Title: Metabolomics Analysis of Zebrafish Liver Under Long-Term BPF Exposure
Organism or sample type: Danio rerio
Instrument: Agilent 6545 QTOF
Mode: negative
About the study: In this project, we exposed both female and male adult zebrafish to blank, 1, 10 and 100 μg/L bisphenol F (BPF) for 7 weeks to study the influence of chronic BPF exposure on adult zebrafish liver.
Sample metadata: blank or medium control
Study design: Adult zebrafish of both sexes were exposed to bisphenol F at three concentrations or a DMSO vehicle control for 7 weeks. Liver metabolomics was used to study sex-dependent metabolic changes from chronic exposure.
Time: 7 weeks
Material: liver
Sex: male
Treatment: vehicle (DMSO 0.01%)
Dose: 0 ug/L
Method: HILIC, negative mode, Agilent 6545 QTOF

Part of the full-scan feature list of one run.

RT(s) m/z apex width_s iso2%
12 325.0 2.4e2 9 -
16 103.0 3.2e2 10 -
16 85.0 2.9e2 15 -
28 196.0 3.1e2 17 -
34 957.0 2.3e2 8 -
37 279.9 3.9e2 9 -
38 239.1 3.0e2 7 -
40 499.1 3.6e2 14 -
43 93.0 2.8e2 8 -
45 174.0 4.0e2 13 -
46 150.0 3.4e2 17 -
47 335.9 4.2e2 13 -
48 136.0 3.4e2 11 -
48 411.1 2.7e2 10 -
49 396.9 3.9e2 10 -
50 101.0 3.0e2 17 -
53 966.0 2.5e2 10 -
55 849.6 3.5e2 4 -
56 749.6 4.4e2 10 -
56 481.3 4.3e2 5 -
57 769.5 4.5e2 4 -
58 365.3 4.1e2 5 -
59 655.5 4.2e2 6 -
60 354.2 4.3e2 4 -
60 459.3 3.4e2 4 -
61 376.2 4.4e2 5 -
61 265.2 4.0e2 5 -
61 239.2 3.9e2 5 -
61 427.4 3.8e2 4 -
61 317.2 3.5e2 4 -
61 374.2 3.1e2 4 -
61 129.1 2.9e2 5 -
62 772.5 4.1e2 10 -
62 814.5 3.8e2 6 -
62 470.2 3.4e2 4 -
64 213.2 4.2e2 6 -
64 918.6 3.9e2 6 -
64 838.5 3.8e2 10 -
64 908.6 3.2e2 4 -
65 832.6 4.0e2 8 -
